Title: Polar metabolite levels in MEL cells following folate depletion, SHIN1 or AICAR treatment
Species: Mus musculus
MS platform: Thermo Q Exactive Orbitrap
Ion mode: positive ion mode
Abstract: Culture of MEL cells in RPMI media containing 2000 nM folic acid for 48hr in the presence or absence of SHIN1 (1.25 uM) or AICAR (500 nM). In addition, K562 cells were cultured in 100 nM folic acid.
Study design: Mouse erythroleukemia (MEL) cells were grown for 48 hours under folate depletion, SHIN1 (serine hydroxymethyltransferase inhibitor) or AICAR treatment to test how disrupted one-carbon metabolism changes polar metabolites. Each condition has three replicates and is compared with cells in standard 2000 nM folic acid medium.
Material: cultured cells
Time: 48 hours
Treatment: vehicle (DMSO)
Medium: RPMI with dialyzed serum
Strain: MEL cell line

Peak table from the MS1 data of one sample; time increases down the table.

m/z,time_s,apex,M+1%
235.082,187,5.3e5,-
168.066,187,5.2e5,-
277.103,187,5.2e5,-
241.082,187,4.7e5,-
109.040,187,4.5e5,-
466.137,187,4.3e5,8
434.111,187,4.3e5,-
309.130,187,4.2e5,-
362.072,187,3.8e5,-
391.085,187,3.7e5,-
143.034,187,3.1e5,-
129.066,187,2.8e5,-
234.077,187,2.1e5,-
539.141,187,6.3e5,-
350.109,187,4.1e5,-
248.113,188,8.7e5,-
170.056,188,8.4e5,-
292.067,188,5.5e5,-
612.158,188,5.0e5,-
557.164,188,3.9e5,-
339.140,188,3.7e5,-
524.143,188,3.5e5,-
452.121,188,3.5e5,-
223.069,188,3.4e5,-
177.059,188,3.4e5,-
303.083,188,3.4e5,-
374.072,188,2.5e5,-
390.102,188,2.1e5,-
277.119,188,1.3e6,-
264.108,189,1.6e6,-
259.093,189,1.4e6,-
272.124,189,1.2e6,15
187.108,189,1.0e6,-
264.072,189,9.6e5,-
115.050,189,7.6e5,-
386.130,189,6.0e5,6
233.066,189,5.5e5,-
428.097,189,5.0e5,-
192.051,189,4.6e5,-
498.146,189,4.6e5,11
367.135,189,4.4e5,-
173.092,189,4.3e5,-
167.093,189,4.1e5,-
431.080,189,3.8e5,-
297.108,189,3.7e5,-
170.064,189,3.6e5,-
286.092,189,3.4e5,-
321.129,189,3.4e5,-
528.157,189,3.3e5,13
244.101,189,3.3e5,-
304.066,189,3.1e5,-
354.148,189,3.0e5,-
298.113,189,2.8e5,-
226.155,189,2.8e5,-
760.618,189,2.6e5,-
214.032,189,2.5e5,-
304.114,189,2.4e5,-
219.050,189,2.3e5,-
409.098,189,2.2e5,-
284.124,189,2.2e5,-
382.135,189,2.1e5,-
281.098,189,2.1e5,-
405.119,190,1.2e6,-
245.113,191,1.9e6,-
130.050,191,1.8e6,-
97.040,191,1.3e6,-
200.072,191,1.3e6,-
200.056,191,1.1e6,-
299.088,191,8.6e5,-
144.982,191,7.9e5,-
510.090,191,5.9e5,13
142.621,191,5.3e5,-
168.077,191,4.4e5,-
88.039,191,4.1e5,-
334.094,191,4.0e5,-
146.981,191,3.9e5,-
102.044,191,3.4e5,-
509.094,191,3.4e5,-
400.153,191,3.1e5,-
257.113,191,3.0e5,-
415.118,191,2.7e5,-
322.077,191,2.7e5,-
395.130,191,2.5e5,-
353.119,191,2.5e5,-
468.136,191,2.3e5,-
393.115,191,2.2e5,-
419.147,191,7.4e5,9
426.125,191,7.1e5,9
192.078,192,1.9e6,-
180.087,192,1.8e6,-
192.074,192,7.8e5,-
368.119,192,6.3e5,5
265.103,192,5.3e5,-
405.132,192,5.3e5,-
188.092,192,5.1e5,-
140.082,192,4.3e5,-
325.124,192,3.7e5,-
175.080,192,3.7e5,-
160.024,192,3.7e5,-
282.109,192,3.0e5,-
198.038,192,2.6e5,-
265.111,192,2.3e5,-
170.093,194,1.3e6,-
193.084,194,7.9e5,-
318.135,194,6.9e5,-
272.040,194,6.3e5,-
199.108,194,5.8e5,-
122.070,194,3.1e5,-
196.108,194,2.7e5,-
424.090,194,2.3e5,-
390.156,195,1.4e6,-
494.130,195,1.0e6,-
217.087,195,9.7e5,-
114.055,195,9.4e5,-
340.132,195,6.1e5,24
146.081,195,5.0e5,-
161.092,195,4.6e5,-
374.038,195,4.5e5,32
84.044,195,3.9e5,-
483.151,195,3.5e5,-
72.045,195,3.5e5,-
355.135,195,2.6e5,-
430.056,195,2.3e5,-
423.125,195,2.1e5,-
495.126,195,1.8e6,20
246.097,197,1.9e6,-
189.087,197,1.9e6,-
184.108,197,1.6e6,-
391.104,197,1.5e6,-
204.087,197,1.0e6,-
236.077,197,8.5e5,-
601.102,197,6.4e5,-
364.105,197,5.1e5,-
556.169,197,5.0e5,-
148.097,197,4.8e5,-
318.043,197,4.6e5,-
200.103,197,4.4e5,-
511.159,197,4.0e5,19
385.141,197,3.9e5,-
124.040,197,3.8e5,-
411.161,197,3.3e5,-
187.062,197,3.3e5,-
236.113,197,3.2e5,-
203.103,197,3.1e5,-
378.121,197,2.8e5,-
200.092,197,2.7e5,-
412.156,197,2.5e5,-
425.141,197,2.4e5,-
326.049,197,2.2e5,-
440.121,197,2.1e5,-
484.148,197,8.5e5,-
384.158,198,1.9e6,15
295.064,198,1.6e6,-
453.103,198,1.6e6,-
299.105,198,1.3e6,13
386.138,198,1.2e6,29
306.082,198,1.2e6,14
261.061,198,1.2e6,16
355.064,198,1.0e6,22
144.066,198,9.2e5,-
198.076,198,8.8e5,-
387.071,198,7.2e5,-
414.082,198,6.2e5,7
126.055,198,5.9e5,-
206.103,198,5.1e5,-
372.107,198,4.7e5,-
383.161,198,4.7e5,-
469.184,198,4.7e5,-
279.135,198,4.4e5,-
175.072,198,4.1e5,-
287.099,198,4.1e5,-
541.206,198,3.7e5,-
596.146,198,3.1e5,-
248.238,198,3.0e5,-
721.594,198,2.9e5,-
452.107,198,2.7e5,-
157.077,198,2.7e5,-
279.108,198,2.6e5,-
787.668,198,2.6e5,-
253.129,198,2.4e5,-
298.108,198,2.4e5,-
290.020,198,2.3e5,-
277.109,198,3.1e5,-
397.150,198,2.6e5,-
398.147,199,1.2e6,16
486.090,199,4.4e5,-
230.103,199,4.3e5,-
213.099,199,3.6e5,-
91.716,199,2.7e5,-
284.234,199,2.5e5,-
508.165,200,8.8e5,22
470.132,200,4.9e5,-
318.099,200,4.4e5,-
542.154,200,3.7e5,-
359.126,200,3.0e5,-
278.104,201,1.9e6,-
285.072,201,1.9e6,18
137.035,201,1.8e6,-
209.054,201,1.3e6,-
339.109,201,7.4e5,-
